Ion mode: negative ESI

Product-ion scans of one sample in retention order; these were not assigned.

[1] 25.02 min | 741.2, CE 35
[724.3   4 | 723.1   14 | 697.0   3 | 610.2   17 | 609.1   88 | 592.1   9 | 591.0   51 | 573.1   3 | 547.1   7 | 476.1   7 | 475.1   26 | 373.3   4 | 355.1   4 | 343.0   19 | 325.0   5 | 302.0   5 | 301.1   54 | 300.0   100 | 298.9   8 | 297.1   3 | 272.1   4 | 271.0   20 | 255.0   11 | 229.1   5]

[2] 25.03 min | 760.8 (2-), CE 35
[737.6   100 | 737.0   34 | 714.8   43 | 714.2   10]

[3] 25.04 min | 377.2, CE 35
[332.0   16 | 331.0   100 | 330.4   9 | 178.9   11 | 173.1   3]

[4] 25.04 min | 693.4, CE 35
[583.3   4 | 572.3   7 | 571.3   21 | 531.4   4 | 530.3   31 | 529.2   100 | 407.2   5]

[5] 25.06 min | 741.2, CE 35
[723.1   11 | 716.8   6 | 610.2   30 | 609.1   88 | 592.0   10 | 591.0   51 | 573.0   6 | 547.1   5 | 476.2   4 | 475.2   21 | 465.0   3 | 373.1   6 | 344.1   3 | 343.0   17 | 302.0   7 | 301.0   61 | 300.0   100 | 299.2   11 | 297.1   3 | 272.9   6 | 271.0   18 | 255.0   10]

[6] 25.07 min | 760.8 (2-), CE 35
[737.6   100 | 737.0   17 | 714.8   42]

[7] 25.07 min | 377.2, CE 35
[332.0   9 | 331.0   100 | 179.0   10]

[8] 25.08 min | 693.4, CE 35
[572.3   6 | 571.3   24 | 531.4   4 | 530.2   33 | 529.2   100 | 407.3   6]

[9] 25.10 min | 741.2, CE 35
[723.0   15 | 716.6   7 | 697.2   4 | 651.1   5 | 610.0   21 | 609.0   88 | 592.2   8 | 591.2   51 | 573.1   6 | 547.0   8 | 475.9   5 | 474.9   17 | 465.2   4 | 373.1   5 | 367.0   4 | 355.0   4 | 343.0   21 | 324.9   5 | 302.1   6 | 301.0   56 | 299.9   100 | 298.9   7 | 273.0   4 | 272.0   3 | 271.0   18 | 255.1   11]

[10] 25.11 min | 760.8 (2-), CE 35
[737.6   100 | 737.0   14 | 715.3   12 | 714.7   32]

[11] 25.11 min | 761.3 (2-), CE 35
[737.8   100 | 737.1   21 | 714.8   43]

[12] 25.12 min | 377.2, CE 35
[332.0   15 | 331.0   100 | 178.8   9 | 160.9   4]

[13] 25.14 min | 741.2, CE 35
[724.1   5 | 723.1   17 | 697.2   3 | 610.1   19 | 609.0   86 | 592.1   12 | 591.0   42 | 573.0   6 | 547.2   6 | 476.0   7 | 475.0   17 | 465.0   5 | 373.1   3 | 367.0   3 | 344.1   3 | 343.0   22 | 325.0   6 | 302.0   5 | 300.9   52 | 299.9   100 | 272.9   4 | 272.0   3 | 271.0   20 | 255.1   11]

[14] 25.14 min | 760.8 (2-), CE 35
[737.5   100 | 714.8   35]

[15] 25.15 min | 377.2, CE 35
[332.0   12 | 331.0   100 | 179.0   5 | 161.0   4]

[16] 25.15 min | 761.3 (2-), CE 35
[737.8   100 | 737.0   24 | 714.9   36]

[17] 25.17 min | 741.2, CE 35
[723.1   11 | 716.6   8 | 610.0   28 | 609.0   86 | 592.2   14 | 591.1   48 | 573.1   5 | 547.1   4 | 476.0   4 | 475.0   24 | 465.3   3 | 373.2   6 | 343.0   20 | 324.6   4 | 301.9   3 | 301.0   56 | 300.0   100 | 299.0   4 | 273.1   3 | 271.0   19 | 255.2   13 | 229.0   3]

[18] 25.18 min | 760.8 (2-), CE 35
[737.6   100 | 736.7   17 | 714.8   37 | 714.1   10]

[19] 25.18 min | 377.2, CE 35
[332.0   14 | 331.0   100 | 178.9   7]

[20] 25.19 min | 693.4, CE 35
[583.3   4 | 572.3   7 | 571.2   20 | 531.3   3 | 530.2   29 | 529.2   100 | 407.3   4 | 365.2   4]

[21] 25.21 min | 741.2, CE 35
[724.2   6 | 723.0   13 | 716.4   8 | 610.2   19 | 609.1   96 | 592.1   16 | 591.1   50 | 573.2   7 | 547.1   5 | 476.0   4 | 475.1   22 | 373.0   4 | 343.1   22 | 325.0   7 | 302.0   9 | 300.9   62 | 300.0   100 | 299.1   9 | 273.0   5 | 272.1   4 | 271.0   24 | 255.1   10]

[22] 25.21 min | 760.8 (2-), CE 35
[737.6   100 | 736.9   48 | 714.8   46 | 713.9   7]

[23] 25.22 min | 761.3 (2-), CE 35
[737.7   100 | 736.9   30 | 714.9   39 | 713.8   4]

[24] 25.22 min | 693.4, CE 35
[583.2   3 | 572.3   6 | 571.2   23 | 531.3   4 | 530.2   29 | 529.3   100 | 407.2   5 | 365.3   3]

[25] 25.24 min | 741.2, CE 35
[723.0   9 | 717.3   7 | 694.4   3 | 610.1   28 | 609.0   94 | 592.1   15 | 591.0   61 | 573.0   4 | 547.2   6 | 476.2   7 | 475.1   20 | 465.1   5 | 373.1   6 | 344.0   4 | 343.1   16 | 342.0   3 | 325.1   10 | 302.1   3 | 301.1   58 | 300.0   100 | 299.0   9 | 273.0   5 | 271.1   17 | 255.0   13]

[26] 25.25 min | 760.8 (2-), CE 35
[737.6   100 | 736.6   15 | 714.9   31 | 714.0   9]

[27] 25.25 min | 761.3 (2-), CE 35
[737.7   100 | 736.9   27 | 715.3   16 | 714.6   22 | 713.8   3]

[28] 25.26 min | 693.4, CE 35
[583.3   3 | 572.3   8 | 571.3   21 | 531.3   3 | 530.2   26 | 529.2   100 | 407.2   4 | 365.2   3]

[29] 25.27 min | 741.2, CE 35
[723.9   4 | 722.9   14 | 610.0   22 | 609.0   86 | 592.1   14 | 591.1   48 | 573.0   6 | 547.0   6 | 476.0   5 | 475.0   22 | 355.1   3 | 344.1   3 | 343.0   20 | 325.2   4 | 302.1   10 | 301.0   63 | 300.0   100 | 299.3   8 | 273.2   5 | 271.1   19 | 255.1   9]

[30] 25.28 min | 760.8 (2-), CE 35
[737.5   100 | 736.6   15 | 715.2   8 | 714.5   36]

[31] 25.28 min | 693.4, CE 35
[583.3   4 | 572.3   7 | 571.3   21 | 531.3   3 | 530.3   31 | 529.2   100 | 407.2   5]

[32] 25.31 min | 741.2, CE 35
[724.1   6 | 723.1   16 | 717.3   3 | 716.6   4 | 697.3   5 | 650.9   4 | 610.1   23 | 609.0   87 | 595.1   3 | 592.1   12 | 591.0   51 | 573.1   8 | 547.1   9 | 476.0   5 | 475.0   24 | 409.2   4 | 355.1   4 | 343.0   16 | 325.0   5 | 302.1   6 | 301.0   59 | 300.0   100 | 299.3   14 | 273.1   3 | 272.0   3 | 271.1   22 | 255.0   13]

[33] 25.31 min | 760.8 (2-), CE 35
[737.7   100 | 737.0   26 | 715.3   10 | 714.6   34]

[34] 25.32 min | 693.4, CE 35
[583.3   4 | 572.3   7 | 571.2   23 | 531.2   4 | 530.2   32 | 529.2   100 | 407.3   5]

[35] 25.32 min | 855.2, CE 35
[843.7   16 | 838.1   8 | 836.3   6 | 831.6   9 | 818.4   13 | 816.0   8 | 810.0   10 | 809.2   40 | 808.1   18 | 807.0   37 | 785.0   8 | 770.4   10 | 765.0   12 | 763.2   15 | 743.1   17 | 742.1   9 | 741.0   100 | 740.4   5 | 733.1   7 | 719.1   11 | 697.0   7 | 692.7   16 | 691.2   13 | 685.9   5 | 683.6   7 | 682.7   10 | 649.1   6 | 634.1   8 | 633.0   5 | 612.0   8 | 610.0   9 | 609.3   8 | 593.2   9 | 462.0   7 | 428.6   6 | 422.3   5]

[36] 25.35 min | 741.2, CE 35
[724.1   5 | 723.1   15 | 651.1   4 | 610.2   22 | 609.1   100 | 592.1   14 | 591.1   49 | 573.0   4 | 547.0   6 | 476.0   8 | 475.0   30 | 465.1   5 | 373.0   5 | 343.1   20 | 325.0   10 | 302.1   7 | 301.0   64 | 300.0   99 | 298.9   9 | 297.1   4 | 273.1   4 | 270.9   19 | 255.0   12]

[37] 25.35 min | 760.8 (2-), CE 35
[737.5   100 | 714.8   39]

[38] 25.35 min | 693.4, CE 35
[583.3   3 | 572.3   7 | 571.2   22 | 531.3   4 | 530.3   28 | 529.3   100 | 407.2   5]

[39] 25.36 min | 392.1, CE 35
[272.0   12 | 271.0   100]

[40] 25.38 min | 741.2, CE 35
[724.2   4 | 723.0   11 | 697.1   4 | 611.1   3 | 610.1   16 | 609.1   100 | 595.2   3 | 592.2   14 | 591.1   46 | 573.1   8 | 547.2   6 | 476.0   5 | 475.0   24 | 373.1   3 | 343.0   21 | 325.1   8 | 302.1   4 | 301.1   54 | 300.0   97 | 299.2   11 | 273.0   5 | 271.0   22 | 255.0   9]
